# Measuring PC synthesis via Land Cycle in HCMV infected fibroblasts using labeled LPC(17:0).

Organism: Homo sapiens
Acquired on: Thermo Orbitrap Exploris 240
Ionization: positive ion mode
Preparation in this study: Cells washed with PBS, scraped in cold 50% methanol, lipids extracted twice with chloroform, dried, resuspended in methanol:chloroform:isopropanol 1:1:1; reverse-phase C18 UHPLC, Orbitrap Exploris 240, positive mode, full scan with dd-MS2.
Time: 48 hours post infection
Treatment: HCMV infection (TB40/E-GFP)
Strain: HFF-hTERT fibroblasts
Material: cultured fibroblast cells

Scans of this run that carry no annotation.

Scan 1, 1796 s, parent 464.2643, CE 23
55.9349 186
69.9890 176
83.9214 162
122.9267 199
202.0779 999
217.2477 179
228.9593 620
228.9746 263
297.0732 182

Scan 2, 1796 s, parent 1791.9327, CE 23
254.8708 923
266.2078 855
411.1488 824
443.3077 999
725.2026 858
963.2471 967

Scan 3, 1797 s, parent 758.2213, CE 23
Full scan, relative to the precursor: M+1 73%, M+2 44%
202.0777 299
221.0848 156
239.0948 279
281.0507 399
299.0616 999
355.0697 357
359.0286 430
415.0365 483
429.0881 712
503.1071 707

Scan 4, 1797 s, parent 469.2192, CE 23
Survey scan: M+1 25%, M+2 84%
136.9989 164
158.9633 158
202.0781 999
469.2208 622

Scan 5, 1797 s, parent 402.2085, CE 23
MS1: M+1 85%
70.0888 189
70.9985 187
94.0586 175
182.0988 190
202.0780 999
370.0565 186

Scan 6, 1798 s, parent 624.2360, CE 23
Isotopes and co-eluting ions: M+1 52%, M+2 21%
88.9780 279
136.9109 230
202.0774 999
228.9685 261
293.2081 220
298.0567 199
443.8759 233
542.0045 209
588.3460 257

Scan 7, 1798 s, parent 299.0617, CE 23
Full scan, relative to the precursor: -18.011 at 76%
96.9036 165
114.9949 178
144.9686 191
166.9572 169
202.0780 999
225.1275 395
252.2578 175

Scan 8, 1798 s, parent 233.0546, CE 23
88.9780 165
101.1153 128
202.0777 809
233.0541 999

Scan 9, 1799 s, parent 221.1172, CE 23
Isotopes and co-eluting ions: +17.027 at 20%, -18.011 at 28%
49.7075 43
66.8193 52
68.3107 46
70.5209 45
90.9766 215
109.1653 54
131.3823 59
135.0183 47
201.3604 44
221.1170 999

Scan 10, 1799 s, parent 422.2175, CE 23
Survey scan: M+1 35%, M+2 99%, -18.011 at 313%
60.0351 336
228.9603 999
228.9750 503
249.1637 287
340.2830 344

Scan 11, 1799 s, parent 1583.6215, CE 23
178.0197 766
492.7218 832
982.4658 961
1319.8219 999

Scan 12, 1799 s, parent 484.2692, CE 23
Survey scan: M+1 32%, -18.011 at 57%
61.9604 391
68.0380 392
88.9783 551
166.0209 394
175.0552 372
228.9689 540
287.9288 454
484.2751 999

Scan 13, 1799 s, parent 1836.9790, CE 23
150.2377 999
158.7170 946
175.3138 975
178.5694 932
266.4477 950
350.8253 867
416.1943 902
642.4563 990
724.8019 953

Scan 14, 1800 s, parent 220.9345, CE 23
68.8884 224
89.1204 213
90.9768 999
140.0695 234
175.1109 274
179.0574 221
188.8779 253
211.1304 212
